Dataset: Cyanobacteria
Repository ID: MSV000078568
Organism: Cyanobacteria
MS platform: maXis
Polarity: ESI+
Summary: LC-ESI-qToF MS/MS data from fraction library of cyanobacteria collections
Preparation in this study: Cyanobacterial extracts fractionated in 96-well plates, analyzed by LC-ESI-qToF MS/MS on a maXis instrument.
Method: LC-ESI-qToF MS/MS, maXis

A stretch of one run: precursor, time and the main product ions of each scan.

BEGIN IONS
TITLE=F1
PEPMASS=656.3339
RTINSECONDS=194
239.1375 21
521.7635 24
527.2737 16
550.7946 16
564.7533 16
608.7956 16
611.3082 26
614.8411 15
622.2954 83
622.7963 100
623.2999 36
623.7999 23
625.3003 32
625.8033 40
639.3186 17
645.7250 16
653.2645 18
653.7635 21
END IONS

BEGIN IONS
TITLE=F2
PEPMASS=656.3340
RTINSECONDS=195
358.1520 13
481.1957 19
503.7409 18
521.7717 14
608.3027 28
610.7528 20
611.8024 18
622.2933 100
622.7959 93
623.2992 26
623.7994 16
624.2861 15
624.7976 14
625.2985 47
625.8066 21
626.3107 14
645.3261 18
653.2602 23
END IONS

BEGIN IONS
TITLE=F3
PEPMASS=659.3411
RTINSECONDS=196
502.7241 12
608.8461 13
616.3033 15
622.2946 87
622.7906 90
623.2942 32
623.7936 20
624.2972 16
625.2994 39
625.8024 30
626.8048 14
642.3297 13
651.7168 11
656.2341 12
656.3278 100
656.8261 87
657.3329 35
659.3339 80
END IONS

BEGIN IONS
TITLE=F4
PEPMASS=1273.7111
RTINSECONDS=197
224.2393 14
533.5258 13
594.3307 19
630.3589 13
741.4055 16
743.3986 18
894.9344 13
899.4418 14
966.5019 15
967.5176 17
1023.5067 16
1044.4756 13
1179.0496 14
1205.6399 36
1206.6368 40
1245.7085 20
1245.7479 17
1273.6931 100
END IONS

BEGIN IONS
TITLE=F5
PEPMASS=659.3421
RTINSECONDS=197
502.2621 10
521.7822 11
526.7626 11
530.2307 12
610.3174 12
622.2955 54
622.7904 59
623.7262 10
624.2864 11
625.3056 36
625.7983 32
626.3047 14
656.3270 61
656.8278 96
657.3341 38
657.7583 13
657.8239 27
659.3365 100
END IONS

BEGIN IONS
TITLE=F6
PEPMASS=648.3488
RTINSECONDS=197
228.0011 13
242.0186 11
244.0155 21
355.1042 11
372.6795 13
470.2412 17
484.2609 11
501.2502 12
533.3099 11
557.7067 25
560.2299 12
560.3265 12
614.3124 100
614.8095 73
615.3083 23
615.8157 14
646.2507 11
646.5502 11
END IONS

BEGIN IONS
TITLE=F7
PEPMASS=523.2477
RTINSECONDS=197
153.1376 9
156.1368 8
181.1321 7
184.1327 8
242.0160 28
244.0146 18
503.2461 9
503.7494 9
513.2370 100
513.7367 39
514.2357 83
514.7396 44
515.2392 13
516.2447 10
516.7438 9
516.7539 9
517.2529 12
523.2441 14
END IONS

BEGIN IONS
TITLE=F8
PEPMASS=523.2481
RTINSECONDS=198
156.1383 16
181.1326 23
184.1325 14
200.1625 15
242.0170 26
244.0158 21
401.1051 12
460.7114 12
502.2552 19
503.2486 11
513.2377 92
513.7394 48
514.2372 100
514.7394 77
515.2370 19
516.2482 24
516.7496 17
517.2491 32
END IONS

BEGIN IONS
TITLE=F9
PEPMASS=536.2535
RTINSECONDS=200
181.1310 10
193.1324 8
198.1230 10
223.1157 16
242.0166 14
244.0178 14
267.1804 8
380.1315 12
395.0938 8
395.2733 8
423.2766 11
480.1287 15
516.7401 8
523.7302 8
527.2632 8
528.2379 10
534.2362 10
536.2466 100
END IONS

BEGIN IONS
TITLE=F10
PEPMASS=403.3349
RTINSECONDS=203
97.1008 10
99.0935 10
105.0703 9
110.0965 9
132.1050 9
146.1084 10
163.1244 11
171.0806 10
190.1290 17
199.1494 9
219.0693 10
219.1076 9
287.2430 15
333.0036 10
371.3053 42
372.3090 15
401.2871 10
403.3321 100
END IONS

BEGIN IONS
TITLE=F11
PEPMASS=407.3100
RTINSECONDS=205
105.0709 9
184.0810 2
185.1030 2
185.1328 2
190.1233 51
191.1281 8
218.1914 10
219.1948 3
223.1248 3
232.0635 2
333.1924 3
334.2467 2
345.1731 2
379.1618 4
380.1700 3
388.2758 4
404.3292 4
407.3049 100
END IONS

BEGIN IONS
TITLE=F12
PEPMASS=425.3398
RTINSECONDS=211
105.0746 5
143.0884 5
151.1228 6
187.1092 5
266.9295 6
272.1288 7
342.0816 5
350.1563 5
361.3528 5
391.1593 5
392.2267 5
400.0533 7
407.3211 7
408.3292 5
409.3135 8
418.1818 5
423.3117 6
425.3339 100
END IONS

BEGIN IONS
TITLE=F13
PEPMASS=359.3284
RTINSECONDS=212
97.9931 9
141.0886 8
158.9348 8
159.1142 18
195.0090 11
201.0297 8
219.0133 8
235.1012 8
236.1497 10
283.1876 11
298.2735 100
299.2751 18
315.1532 8
329.3023 9
340.2510 8
343.2051 10
349.0029 8
359.3271 62
END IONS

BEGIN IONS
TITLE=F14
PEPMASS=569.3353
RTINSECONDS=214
205.1247 9
235.1812 9
323.0807 9
359.7166 9
376.1604 8
378.1740 8
434.2493 8
452.7260 8
494.0227 9
523.2114 8
538.2568 9
544.2385 8
544.7772 8
551.1079 9
559.2164 9
567.2185 10
567.3332 11
569.3282 100
END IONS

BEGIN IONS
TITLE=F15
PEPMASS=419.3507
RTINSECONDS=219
171.0363 10
209.1373 8
233.2047 8
236.9118 9
240.0218 9
255.2524 8
258.9283 10
268.0924 8
285.2406 9
298.2735 100
299.2758 42
317.1687 11
345.1693 9
346.9055 8
367.8278 10
387.2042 9
405.2005 12
417.3410 15
END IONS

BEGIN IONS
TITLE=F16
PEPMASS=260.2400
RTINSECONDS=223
71.0544 9
101.9549 9
108.0783 7
133.0869 14
136.9800 8
146.1016 9
149.9948 8
171.0000 7
179.9687 9
196.9202 10
197.1828 6
197.9660 6
215.9612 7
223.1025 10
234.1468 30
245.0831 7
258.2854 8
260.2361 100
END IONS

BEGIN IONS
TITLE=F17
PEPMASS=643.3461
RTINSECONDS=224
357.2076 6
386.6972 7
435.7232 7
497.1199 6
508.7637 6
605.3161 7
606.3044 13
608.3261 8
609.2934 8
614.3107 7
624.2933 7
626.3447 11
640.3321 100
640.8296 70
641.3354 51
641.7548 6
641.8332 30
643.3414 66
END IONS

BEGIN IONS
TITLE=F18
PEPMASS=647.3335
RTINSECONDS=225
130.0621 41
149.0968 21
163.0940 20
321.2380 21
326.1000 20
339.1877 21
426.7433 21
509.2712 20
561.2789 22
614.3147 53
614.8055 26
625.8458 21
635.8425 24
643.3362 30
643.3870 24
643.8392 100
644.3416 30
644.8453 56
END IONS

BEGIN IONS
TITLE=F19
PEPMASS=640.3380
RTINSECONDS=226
272.1355 5
405.1927 3
437.2178 5
457.1920 3
462.2654 5
506.7596 3
540.7858 3
590.8156 5
594.2994 4
594.8191 5
603.8089 4
603.8217 4
606.3024 3
626.3385 8
626.8335 5
627.3333 4
633.8441 4
640.3311 100
END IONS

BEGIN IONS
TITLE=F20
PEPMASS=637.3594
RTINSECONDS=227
163.0380 37
183.1534 37
226.1158 100
233.1654 54
265.1133 40
348.6909 40
402.7089 37
437.1965 54
513.2849 37
533.3045 47
556.7617 37
574.2047 37
583.2097 38
590.7843 44
603.3330 67
606.2979 71
606.8001 74
626.3298 75
END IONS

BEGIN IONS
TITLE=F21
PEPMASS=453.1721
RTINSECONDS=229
103.0125 4
114.0658 5
131.0597 4
160.0914 4
198.0559 4
242.0862 4
308.0754 4
343.1174 4
356.1670 4
400.2811 4
407.2068 4
411.1841 4
413.1915 6
417.4872 4
421.1139 5
428.7771 5
446.2129 4
453.1707 100
END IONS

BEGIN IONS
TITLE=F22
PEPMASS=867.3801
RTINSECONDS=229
437.1937 3
453.1675 100
454.1709 28
455.1693 12
455.3336 2
456.1755 7
640.3194 3
END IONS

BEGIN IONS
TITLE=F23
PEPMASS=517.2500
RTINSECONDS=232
156.1389 15
184.1350 14
185.1304 10
242.0213 14
244.0138 22
262.2699 10
333.1494 12
347.2918 10
367.7452 43
425.2476 10
437.1946 100
438.1950 25
480.1365 11
491.7132 10
493.6613 10
507.2213 11
514.3716 20
515.3781 18
END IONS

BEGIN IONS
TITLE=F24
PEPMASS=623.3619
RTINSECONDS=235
198.1245 34
212.1391 19
226.1183 32
437.1976 18
515.7909 24
516.7943 19
533.3080 46
543.2853 22
548.3204 20
589.3214 100
589.8253 73
590.3244 48
590.8270 19
609.3677 19
620.8511 25
621.3574 28
621.8611 27
623.3565 30
END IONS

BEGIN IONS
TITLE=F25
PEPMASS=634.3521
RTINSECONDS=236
146.0628 7
195.1136 10
245.1299 10
437.1889 15
438.1990 11
553.7883 12
554.3022 11
567.7994 7
572.3180 9
578.2128 7
589.3184 9
591.8127 12
600.3149 100
600.8163 45
601.3190 32
631.3391 11
632.3583 13
634.3459 31
END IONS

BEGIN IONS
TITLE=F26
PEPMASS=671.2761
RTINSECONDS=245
226.9480 16
301.1500 15
437.1915 22
438.2021 14
525.2491 49
526.2416 28
529.7967 13
535.2395 16
553.2455 36
554.2432 14
561.3366 17
567.2437 13
568.1562 13
597.2312 16
611.2336 23
651.8290 19
657.6356 13
671.2718 100
END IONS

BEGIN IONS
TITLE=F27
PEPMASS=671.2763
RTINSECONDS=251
308.2499 13
437.1918 14
525.2463 14
533.2095 14
551.2164 11
553.2438 30
554.2410 11
576.9363 10
584.2727 12
585.2652 10
586.2612 12
591.7963 10
597.2277 11
616.2894 10
631.3028 11
651.7873 10
669.2535 38
671.2712 100
END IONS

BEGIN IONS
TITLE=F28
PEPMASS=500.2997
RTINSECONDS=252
158.9650 9
198.9556 9
199.1226 9
221.1360 9
243.0218 9
247.0841 9
315.2240 9
353.2262 14
383.2561 15
419.1226 12
477.2620 9
485.7555 9
488.2411 9
493.8461 9
497.2876 9
497.3499 10
498.3008 19
500.2924 100
END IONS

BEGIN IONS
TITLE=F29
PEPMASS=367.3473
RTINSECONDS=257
133.0812 8
140.9162 8
163.1523 8
219.2166 10
251.0949 9
279.1065 10
287.1732 8
287.9460 9
289.1257 13
290.1350 8
299.1047 9
308.9137 9
323.1811 9
327.0960 9
334.6871 9
364.8519 9
365.2001 15
367.3423 100
END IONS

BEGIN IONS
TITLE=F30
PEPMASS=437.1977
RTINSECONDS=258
105.0707 6
140.1425 6
143.0933 5
149.1042 6
205.7868 5
225.2390 5
228.9246 6
235.8932 5
259.2425 6
338.2355 5
342.9439 5
347.1581 7
377.0493 6
379.8988 6
395.6596 6
408.2030 5
434.2643 5
437.1940 100
END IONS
